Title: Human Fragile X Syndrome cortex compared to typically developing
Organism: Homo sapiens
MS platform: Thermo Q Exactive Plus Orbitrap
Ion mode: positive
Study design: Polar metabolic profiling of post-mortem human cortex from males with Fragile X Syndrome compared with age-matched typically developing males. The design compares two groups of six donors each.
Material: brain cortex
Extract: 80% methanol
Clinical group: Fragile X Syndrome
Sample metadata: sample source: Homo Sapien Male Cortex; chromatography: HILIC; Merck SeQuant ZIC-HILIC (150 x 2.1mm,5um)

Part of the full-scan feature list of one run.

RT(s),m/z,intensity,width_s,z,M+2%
7,158.096,5.9e6,7,-,-
7,155.154,2.9e6,16,1,-
7,149.023,1.3e6,38,-,-
20,104.107,3.6e6,6,1,-
20,123.055,1.6e6,34,-,-
20,171.113,1.5e6,10,-,-
20,86.097,1.2e6,36,-,-
20,155.047,7.4e5,83,-,-
28,144.982,6.7e6,6,1,44
34,171.113,1.5e6,12,-,-
41,171.113,1.5e6,12,-,-
45,104.107,1.4e6,47,-,-
53,171.113,1.4e6,16,-,-
54,123.056,1.6e6,22,-,-
58,88.076,3.5e6,10,-,-
60,74.097,3.8e6,23,-,-
60,155.154,2.6e6,23,-,-
66,158.096,4.5e6,23,-,-
72,157.079,1.5e6,7,-,-
72,171.113,1.4e6,7,-,-
73,171.149,7.5e6,31,-,-
74,118.087,6.7e6,32,-,-
74,144.982,5.3e6,7,1,-
74,88.076,3.5e6,22,-,-
74,123.056,1.6e6,12,-,-
77,113.108,9.6e5,64,-,-
79,130.159,9.2e6,38,1,-
79,74.097,5.1e6,16,-,-
85,155.154,3.7e6,6,-,-
85,627.535,2.7e6,10,1,12
85,836.543,2.4e6,10,1,-
85,215.154,2.2e6,6,-,-
85,810.681,1.4e6,12,1,25
85,904.590,9.0e5,10,1,18
85,890.638,7.7e5,10,1,-
85,808.665,7.1e5,12,1,-
85,599.504,6.6e5,10,1,-
85,792.670,6.6e5,10,1,22
86,790.559,7.1e6,12,1,13
86,144.982,2.6e6,6,-,-
86,788.543,1.4e6,12,1,-
86,577.519,1.4e6,10,1,8
86,605.550,9.9e5,12,1,9
92,760.585,1.1e6,17,1,15
93,731.606,1.9e6,29,1,12
95,158.096,3.4e6,6,-,-
95,524.372,1.2e6,33,-,-
96,339.289,1.5e6,29,1,-
98,657.235,8.4e6,10,1,7
99,583.324,2.7e6,32,-,-
99,361.273,7.6e5,27,1,-
99,526.314,6.2e5,30,-,-
101,601.334,1.2e6,30,1,-
101,341.305,6.5e5,32,1,-
102,366.139,7.8e6,23,1,3
102,933.508,1.6e6,19,2,-
102,919.492,8.7e5,17,2,-
102,524.298,8.2e5,26,-,-
102,570.283,7.6e5,24,1,-
104,246.152,6.2e5,11,1,-
105,338.142,6.2e5,13,1,-
106,522.355,3.4e6,30,-,-
106,163.112,3.1e6,6,-,-
106,258.243,1.1e6,24,1,-
108,584.327,7.9e5,32,1,-
109,496.340,1.2e7,27,1,5
109,255.159,2.7e6,10,1,-
109,195.138,6.4e5,14,1,-
111,523.359,1.0e6,30,-,-
111,191.143,8.7e5,17,1,-
111,272.185,7.3e5,10,1,-
111,468.308,6.8e5,19,-,-
111,555.293,6.5e5,24,1,-
112,163.112,6.0e6,12,1,-
112,107.049,1.1e6,16,-,-
112,135.081,1.0e6,19,1,-
112,494.324,1.0e6,23,1,-
114,204.105,3.1e6,7,1,-
114,111.081,6.8e5,19,-,-
115,74.097,8.1e6,9,1,-
115,290.269,6.9e6,17,1,2
115,158.096,5.3e6,9,1,-
115,144.982,4.3e6,7,-,-
115,155.154,4.3e6,7,1,-
115,123.081,3.8e6,13,1,-
115,157.079,2.9e6,9,-,-
115,215.154,2.5e6,7,1,-
115,146.980,2.0e6,7,-,-
115,97.065,1.5e6,14,1,-
115,86.097,1.5e6,9,-,-
115,104.107,1.4e6,13,-,-
115,185.111,1.2e6,9,-,-
115,194.085,1.1e6,7,-,-
115,115.076,9.5e5,12,-,-
115,169.086,7.2e5,13,1,-
115,558.561,7.1e5,9,1,-
115,95.086,6.9e5,17,-,-
115,101.060,6.3e5,16,-,-
115,111.092,6.3e5,7,-,-
118,244.191,9.5e5,9,1,19
119,226.180,2.8e6,9,1,-
119,279.170,1.7e6,10,1,-
119,305.153,1.4e6,7,1,-
119,132.102,8.4e5,10,-,-
119,190.090,6.3e5,6,-,-
121,245.186,1.2e6,9,1,-
121,156.138,1.1e6,13,1,-
122,657.235,8.3e6,7,1,8
122,274.092,5.9e6,7,1,2
122,292.103,2.4e6,7,1,-
122,121.029,7.2e5,9,-,-
122,576.571,6.9e5,17,1,-
122,281.095,6.6e5,6,-,-
122,265.155,6.1e5,7,-,-
124,239.139,2.3e6,9,1,-
124,231.170,2.0e6,7,1,-
124,238.107,1.6e6,6,1,-
124,204.123,1.2e6,12,-,-
124,120.081,1.0e6,9,1,-
124,239.148,8.3e5,6,-,-
124,275.142,7.5e5,6,-,-
124,176.074,6.8e5,7,-,-
125,171.113,2.2e6,54,-,-
125,158.118,6.4e5,9,-,-
129,144.982,3.3e6,6,-,-
129,171.113,2.6e6,61,-,-
129,146.980,1.4e6,6,-,-
129,195.123,1.4e6,22,1,-
129,520.313,7.9e5,25,1,-
131,214.091,7.6e5,51,-,-
135,212.095,1.6e7,51,1,1
135,118.086,6.1e6,17,-,-
135,104.071,1.0e6,42,-,-
138,114.092,5.2e6,19,1,-
140,139.123,6.9e5,15,-,-
141,144.982,2.9e6,6,-,-
141,158.096,2.7e6,13,-,-
141,146.980,1.5e6,6,-,-
141,113.108,1.3e6,19,-,-
141,558.561,9.5e5,6,1,-
143,144.066,1.7e6,9,-,-
148,162.058,8.1e5,31,-,-
150,158.096,2.8e6,6,-,-
151,74.097,3.8e6,44,1,-
151,144.066,2.0e6,15,1,19
151,192.069,2.0e6,52,1,6
156,113.108,1.4e6,23,-,-
156,100.076,8.5e5,20,-,-
156,151.097,7.1e5,31,-,-
157,158.096,2.5e6,7,-,-
157,104.107,1.3e6,35,-,-
164,144.982,2.9e6,6,-,-
164,144.066,1.8e6,25,-,-
164,146.980,1.3e6,6,-,-
167,104.071,9.7e5,23,-,-
172,155.154,3.5e6,9,1,-
172,215.154,2.0e6,10,1,-
172,111.092,1.6e6,20,1,-
172,185.111,1.0e6,7,-,-
173,171.149,6.9e6,19,-,-
173,158.096,4.6e6,7,1,-
173,157.079,3.2e6,7,1,3
173,199.180,1.9e6,117,-,-
173,279.093,8.6e5,7,1,-
175,144.982,6.7e6,6,-,-
175,146.980,2.9e6,6,-,-
176,123.055,2.8e8,10,-,-
179,123.069,8.6e5,12,-,-
180,118.086,6.4e6,35,1,-
182,123.055,3.5e8,10,1,-
182,124.052,2.7e6,17,1,-
182,96.045,6.3e5,20,-,-
183,171.149,5.5e6,12,-,-
183,74.097,4.6e6,7,-,-
183,80.050,2.5e6,17,1,-
183,144.982,2.2e6,6,-,-
183,113.108,1.8e6,13,-,-
183,139.123,1.2e6,43,-,-
183,146.980,9.3e5,7,-,-
186,123.042,9.6e5,19,-,-
187,153.066,1.6e6,13,1,-
192,558.561,7.9e5,6,1,-
193,144.982,4.9e6,4,1,44
193,250.093,3.5e6,20,1,-
193,148.043,2.4e6,16,-,-
193,113.108,1.9e6,10,-,-
193,104.071,9.7e5,39,-,-
195,74.097,3.8e6,59,-,-
195,100.112,6.3e5,51,-,-
196,104.107,1.1e6,14,-,-
196,158.154,6.7e5,171,-,-
199,148.043,2.4e6,6,1,5
201,183.078,2.8e6,348,-,-
202,88.076,3.6e6,90,-,-
202,114.092,6.9e5,31,-,-
203,171.149,6.4e6,62,-,-
203,176.038,7.7e5,61,-,-
209,116.071,1.6e6,28,1,-
209,151.061,1.1e6,13,1,-
211,144.982,2.7e6,7,-,-
211,146.980,1.2e6,7,-,-
218,170.081,3.2e6,10,-,-
221,113.108,2.0e6,33,-,-
221,139.123,1.2e6,16,-,-
222,170.081,3.5e6,9,1,-
224,152.071,7.1e5,22,1,-
227,232.154,1.6e6,48,1,-
228,144.982,3.4e6,13,-,-
228,271.075,2.2e6,35,1,5
228,146.980,1.6e6,6,-,-
228,229.155,1.1e6,80,1,-
230,111.092,1.2e6,19,-,-
231,188.038,9.2e5,35,-,-
232,171.113,1.7e6,46,-,-
232,247.144,1.2e6,25,1,-
234,139.123,1.3e6,12,-,-
234,189.123,8.7e5,46,-,-
235,88.022,4.6e6,7,-,-
237,144.982,2.3e6,6,-,-
237,146.980,1.1e6,6,-,-
238,234.077,1.3e6,25,1,-
238,269.161,6.7e5,55,1,-
240,113.035,6.2e5,17,-,-
241,111.092,1.2e6,12,-,-
241,269.107,9.0e5,27,-,-
244,219.134,7.1e5,46,-,-
245,144.982,1.3e7,6,-,-
245,88.022,1.2e7,6,-,-
245,268.104,7.8e6,27,-,-
245,146.980,5.8e6,6,-,-
245,158.096,3.4e6,17,1,-
245,103.956,1.3e6,6,-,-
247,111.092,1.7e6,9,-,-
247,273.059,6.6e5,22,-,-
248,137.046,5.1e6,13,1,-
248,136.062,3.9e6,7,-,-
250,257.113,1.9e7,26,1,1
250,157.079,4.6e6,7,1,-
250,251.077,2.6e6,19,1,-
250,185.111,1.7e6,7,-,-
250,86.097,1.5e6,9,-,-
250,279.094,6.9e5,19,-,-
250,100.112,6.8e5,102,1,-
251,88.022,1.9e7,9,-,-
256,191.048,4.5e6,30,1,5
256,123.055,2.8e6,13,-,-
256,215.154,1.8e6,10,1,-
256,134.022,6.4e5,17,-,-
257,136.062,1.5e7,7,-,-
257,178.123,1.2e7,61,1,-
257,113.108,2.6e6,43,-,-
257,202.107,2.5e6,45,1,-
257,148.043,1.2e6,30,-,-
257,184.097,1.2e6,42,-,-
257,89.025,7.5e5,16,-,-
258,171.149,5.6e6,109,-,-
258,144.982,4.7e6,6,-,-
258,74.097,3.0e6,12,-,-
258,111.092,2.8e6,9,-,-
258,155.154,2.7e6,7,-,-
258,120.081,2.2e6,7,-,-
258,146.980,2.1e6,6,-,-
258,166.086,1.9e6,7,-,-
260,118.086,7.2e6,46,-,-
260,242.100,3.7e6,40,1,-
260,90.055,6.8e5,36,-,-
261,134.027,7.7e7,23,1,4
261,220.118,5.1e7,43,1,1
261,212.103,5.7e6,52,-,-
261,135.030,3.7e6,22,1,4
261,90.018,1.4e6,22,-,-
261,135.026,7.4e5,20,-,-
261,215.139,6.5e5,33,1,-
263,88.022,2.9e7,20,-,-
263,139.123,2.3e6,33,-,-
264,136.062,2.4e7,7,1,-
264,166.086,4.1e6,6,-,-
264,115.063,1.4e6,7,-,-
264,271.092,6.3e5,23,1,-
267,115.070,7.1e6,9,-,-
269,144.982,3.7e6,4,-,-
269,146.980,2.0e6,9,-,-
270,123.055,1.4e6,10,-,-
274,86.061,1.3e6,17,1,-
276,120.081,1.3e7,10,-,-
276,166.086,1.2e7,12,-,-
276,115.063,3.3e6,16,1,-
277,114.066,3.0e8,16,1,-
277,115.070,1.4e7,22,1,-
277,113.108,2.7e6,20,-,-
277,103.055,1.1e6,12,-,-
279,227.125,9.8e6,17,1,-
281,166.086,2.2e7,6,-,-
281,114.071,2.3e6,20,1,9
281,136.048,8.8e5,20,-,-
283,115.063,3.0e6,13,-,-
283,139.123,1.7e6,20,-,-
284,137.046,3.2e6,4,-,-
284,241.154,1.9e6,36,1,-
286,141.066,2.2e6,17,-,-
287,171.076,2.1e6,32,-,-
287,250.051,6.8e5,14,-,-
289,234.077,1.9e6,14,1,6
289,123.055,1.5e6,10,-,-
289,113.035,1.1e6,10,-,-
289,149.060,6.2e5,17,1,-
290,120.081,4.4e7,17,1,-
290,166.086,4.2e7,13,1,-
290,103.055,3.5e6,12,1,-
290,118.065,1.1e6,19,1,6
290,138.043,6.8e5,4,-,-
290,131.049,6.6e5,14,-,-
292,88.076,2.9e6,10,-,-
293,113.035,1.1e6,7,-,-
293,144.982,1.1e6,6,-,-
293,255.145,7.8e5,27,1,-
293,125.071,7.8e5,17,-,-
294,103.055,2.8e6,7,-,-
294,157.079,2.4e6,11,-,-
294,302.125,1.9e6,12,1,-
294,171.113,1.8e6,60,-,-
294,86.061,1.8e6,29,1,-
297,119.035,1.2e6,7,-,-
297,104.071,1.1e6,53,-,-
297,112.051,8.7e5,10,-,-
297,200.128,6.7e5,36,-,-
299,137.046,3.8e8,9,-,-
299,118.086,8.7e6,43,-,-
299,138.043,5.6e6,9,-,-
299,88.076,2.9e6,27,-,-
299,110.035,1.0e6,7,-,-
300,158.096,4.4e6,6,1,-
300,155.154,4.0e6,6,1,-
300,215.154,3.2e6,7,-,-
300,113.108,2.9e6,21,-,-
300,139.123,2.8e6,61,1,-
300,185.111,1.2e6,6,-,-
300,279.093,9.7e5,7,-,-
302,182.104,2.9e6,26,-,-
302,158.081,8.5e5,32,-,-
303,141.066,2.9e6,27,-,-
303,137.061,8.1e5,10,-,-
304,137.058,8.8e5,17,-,-
307,137.046,5.9e8,9,1,-
307,138.043,8.9e6,9,1,-
307,86.097,6.9e6,7,-,-
307,144.102,4.1e6,11,-,-
307,283.140,1.5e6,40,-,-
307,296.070,9.3e5,28,-,-
309,119.035,2.3e6,11,-,-
309,279.093,9.2e5,6,-,-
310,137.041,4.2e6,23,-,-
310,273.084,3.0e6,20,1,-
310,112.051,1.7e6,18,1,-
310,137.037,1.1e6,26,-,-
310,137.027,6.8e5,9,-,-
312,159.028,2.8e7,19,1,-
312,295.066,7.8e6,28,-,-
312,137.039,2.0e6,23,-,-
312,137.063,1.5e6,10,-,-
312,137.031,1.1e6,8,-,-
312,137.036,9.4e5,21,-,-
313,137.050,4.1e6,20,1,32
313,137.051,4.0e6,26,1,33
313,110.035,1.9e6,21,1,-
313,137.054,1.0e6,24,-,-
313,138.051,9.8e5,18,-,-
313,262.165,9.4e5,33,-,-
313,137.097,6.3e5,16,-,-
313,94.040,6.2e5,21,-,-
314,144.102,6.0e6,7,-,-
314,74.097,5.7e6,53,-,-
314,175.002,4.1e6,33,-,-
314,111.092,3.8e6,6,-,-
314,155.154,3.3e6,6,-,-
314,157.079,2.9e6,11,-,-
314,158.096,2.8e6,8,-,-
314,215.154,2.2e6,6,-,-
314,119.035,2.1e6,7,1,-
314,104.107,1.7e6,6,-,-
314,185.111,1.2e6,11,-,-
314,137.060,7.1e5,7,-,-
316,268.140,5.3e6,18,1,-
316,137.034,7.0e5,11,-,-
317,228.098,1.2e6,36,1,-
319,132.102,3.9e7,24,-,-
319,86.097,1.9e7,17,-,-
320,114.066,1.3e7,6,-,-
320,144.102,6.4e6,13,1,-
321,86.097,1.6e7,6,1,-
323,133.105,2.9e6,21,1,-
326,130.050,1.4e6,14,-,-
330,157.079,1.5e6,7,-,-
330,162.076,1.3e6,21,1,-
330,215.154,1.2e6,6,1,-
330,104.107,8.7e5,7,-,-
330,185.111,6.4e5,7,-,-
331,204.123,2.3e7,26,1,-
331,427.108,1.6e6,17,1,-
333,186.112,3.4e6,20,1,-
